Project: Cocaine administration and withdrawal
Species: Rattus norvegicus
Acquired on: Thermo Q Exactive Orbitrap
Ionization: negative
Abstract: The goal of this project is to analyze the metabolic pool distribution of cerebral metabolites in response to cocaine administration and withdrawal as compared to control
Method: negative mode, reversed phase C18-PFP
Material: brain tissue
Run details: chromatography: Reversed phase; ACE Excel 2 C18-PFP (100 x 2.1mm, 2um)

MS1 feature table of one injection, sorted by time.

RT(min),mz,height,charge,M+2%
3.02,832.1,6.8e3,-,-
3.02,930.0,5.2e3,-,-
3.03,779.3,8.0e3,-,-
3.03,488.2,5.7e3,-,-
3.04,507.3,1.0e4,-,-
3.04,309.1,8.0e3,-,-
3.04,504.2,5.7e3,-,-
3.06,283.1,2.3e4,1,29
3.06,373.0,1.7e4,-,-
3.06,736.7,1.1e4,-,-
3.06,639.2,7.8e3,1,-
3.06,638.3,7.4e3,-,-
3.06,345.1,6.1e3,-,-
3.06,938.8,5.2e3,1,-
3.06,224.1,1.9e4,-,-
3.06,348.9,1.1e4,-,-
3.06,305.1,8.4e3,-,-
3.06,553.2,7.0e3,-,-
3.06,575.1,6.6e3,-,-
3.06,281.2,5.4e3,-,-
3.07,619.4,2.4e4,1,15
3.07,603.2,7.3e3,-,-
3.08,558.6,2.9e4,1,-
3.08,737.5,1.1e4,1,-
3.09,559.2,6.0e3,-,-
3.10,667.0,8.6e3,-,-
3.10,545.2,5.9e3,-,-
3.10,328.0,6.9e3,-,-
3.10,822.3,6.7e3,1,-
3.11,228.1,4.2e4,-,-
3.11,773.6,1.4e4,-,-
3.11,524.9,9.5e3,-,-
3.11,354.2,8.8e3,-,-
3.11,601.2,6.5e3,-,-
3.11,829.6,6.4e3,-,-
3.11,909.5,6.1e3,1,-
3.11,432.3,5.8e3,-,-
3.11,413.1,5.4e3,-,-
3.12,511.0,3.4e4,1,-
3.12,998.7,3.2e4,1,-
3.12,756.0,2.6e4,1,-
3.12,484.1,2.3e4,-,-
3.12,627.6,2.2e4,-,-
3.12,996.7,2.1e4,-,-
3.12,775.8,1.7e4,1,-
3.12,225.1,1.4e4,-,-
3.12,750.0,1.4e4,1,-
3.12,758.0,9.2e3,-,-
3.12,994.8,9.1e3,-,-
3.12,301.4,8.3e3,-,-
3.12,912.8,7.6e3,-,-
3.12,385.2,7.3e3,-,-
3.12,470.3,7.2e3,-,-
3.12,616.9,7.0e3,-,-
3.12,586.3,6.5e3,-,-
3.12,424.2,6.0e3,-,-
3.12,524.3,5.9e3,-,-
3.12,767.4,5.8e3,-,-
3.12,611.3,5.4e3,-,-
3.12,507.0,4.0e4,1,-
3.12,752.0,3.5e4,1,-
3.12,773.9,1.9e4,1,-
3.12,630.7,1.6e4,-,-
3.12,229.2,1.5e4,-,-
3.12,771.7,1.4e4,-,-
3.12,791.8,1.3e4,-,-
3.12,367.3,1.2e4,-,-
3.12,794.0,9.3e3,-,-
3.12,789.8,9.2e3,1,-
3.12,300.1,8.0e3,-,-
3.12,235.0,7.5e3,-,-
3.12,629.0,6.5e3,-,-
3.12,862.0,5.8e3,-,-
3.12,388.2,5.5e3,-,-
3.12,368.4,5.5e3,-,-
3.12,787.6,5.5e3,-,-
3.12,618.2,5.3e3,-,-
3.13,527.0,1.9e4,-,-
3.13,632.8,1.6e4,1,-
3.13,792.9,1.1e4,-,-
3.13,796.0,9.9e3,1,-
3.13,448.1,7.6e3,-,-
3.13,700.6,7.2e3,1,-
3.13,657.7,5.9e3,-,-
3.14,550.3,8.7e3,-,-
3.14,325.9,8.5e3,-,-
3.14,302.1,5.4e3,-,-
3.14,330.2,5.3e3,-,-
3.15,489.2,7.0e3,-,-
3.16,458.1,8.2e3,-,-
3.16,958.5,6.3e3,-,-
3.16,500.3,5.2e3,-,-
3.18,223.1,7.1e3,-,-
3.18,605.2,6.9e3,-,-
3.18,606.1,5.3e3,-,-
3.18,361.1,5.2e3,-,-
3.19,431.2,4.2e4,1,11
3.19,988.5,1.7e4,-,-
3.20,537.3,8.9e3,1,-
3.20,658.9,5.3e3,1,-
3.21,961.5,1.7e4,1,-
3.21,285.2,1.2e4,-,-
3.21,973.2,5.7e3,-,-
3.22,961.8,1.8e4,1,-
3.22,972.7,5.8e3,-,-
3.23,488.2,2.0e4,1,-
3.23,505.3,7.3e3,1,23
3.25,458.2,8.5e3,-,-
3.25,320.0,7.1e3,-,-
3.26,190.0,6.8e3,-,-
3.27,675.1,1.9e4,1,23
3.27,359.1,1.2e4,-,-
3.27,697.3,5.9e3,-,-
3.27,377.0,5.8e3,-,-
3.27,746.3,5.2e3,-,-
3.27,416.4,5.2e3,-,-
3.28,388.2,6.6e3,-,-
3.28,390.2,7.4e3,-,-
3.28,988.9,6.2e3,-,-
3.29,197.0,1.2e4,-,-
3.29,341.2,6.1e3,-,-
3.29,702.6,5.4e3,-,-
3.29,996.0,5.3e3,-,-
3.30,543.4,6.3e3,-,-
3.31,822.4,6.8e3,-,-
3.31,333.2,6.7e3,-,-
3.31,322.3,6.3e3,-,-
3.32,476.3,1.7e4,1,-
3.32,407.2,1.2e4,1,-
3.32,243.1,8.9e3,-,-
3.32,240.1,8.8e3,-,-
3.35,326.2,7.2e3,-,-
3.35,350.2,3.5e4,1,13
3.35,304.1,3.3e4,1,12
3.35,988.2,1.2e4,-,-
3.35,405.3,9.5e3,1,-
3.35,372.2,8.4e3,-,-
3.35,670.4,5.4e3,-,-
3.36,359.3,9.9e3,-,-
3.36,493.4,6.4e3,-,-
3.37,760.5,9.5e3,-,-
3.38,409.3,3.0e4,-,-
3.38,292.2,2.1e4,1,20
3.38,190.1,5.7e3,-,-
3.38,429.3,5.6e3,-,-
3.38,314.2,5.6e3,-,-
3.39,460.2,4.3e4,1,10
3.39,727.0,1.1e4,-,-
3.39,633.5,9.2e3,-,-
3.39,430.6,7.1e3,-,-
3.39,215.1,6.6e3,-,-
3.39,559.2,5.2e3,-,-
3.39,634.5,7.7e3,-,-
3.39,871.6,5.3e3,-,-
3.40,605.1,2.0e4,1,-
3.40,322.3,1.0e4,-,-
3.40,627.2,6.0e3,-,-
3.41,335.2,3.6e4,1,-
3.41,488.3,1.1e4,-,-
3.42,888.7,5.4e3,-,-
3.43,783.1,2.3e4,-,-
3.43,281.2,1.5e4,1,-
3.43,787.7,9.6e3,1,-
3.43,924.2,7.0e3,-,-
3.44,324.2,1.6e4,1,-
3.45,895.6,4.1e4,1,-
3.45,882.4,6.3e3,1,-
3.45,805.4,6.2e3,1,-
3.45,996.3,6.1e3,-,-
3.45,809.9,5.6e3,-,-
3.46,596.6,1.9e4,-,-
3.46,381.3,1.1e4,1,-
3.46,952.1,1.0e4,1,-
3.46,979.1,7.5e3,-,-
3.46,990.8,7.4e3,-,-
3.46,925.1,6.9e3,-,-
3.47,936.8,2.2e4,1,18
3.47,433.2,1.2e4,1,-
3.47,894.0,5.8e3,-,-
3.47,836.6,3.5e4,1,16
3.47,698.6,7.6e3,-,-
3.47,967.3,7.6e3,1,-
3.48,708.5,1.3e4,-,-
3.48,956.1,1.2e4,-,-
3.48,493.3,7.9e3,1,-
3.48,350.2,7.7e3,-,-
3.48,491.2,6.7e3,1,-
3.49,329.2,4.1e4,1,9
3.49,386.3,8.7e3,1,-
3.49,995.5,8.0e3,1,-
3.50,195.1,1.3e4,1,-
3.50,323.2,7.4e3,-,-
3.50,870.4,7.1e3,1,-
3.50,239.0,6.6e3,-,-
3.50,849.3,5.2e3,-,-
3.51,467.2,9.7e3,1,24
3.51,848.6,9.2e3,-,-
3.51,812.4,8.8e3,-,-
3.51,823.6,5.4e3,1,-
3.51,801.7,3.9e4,1,7
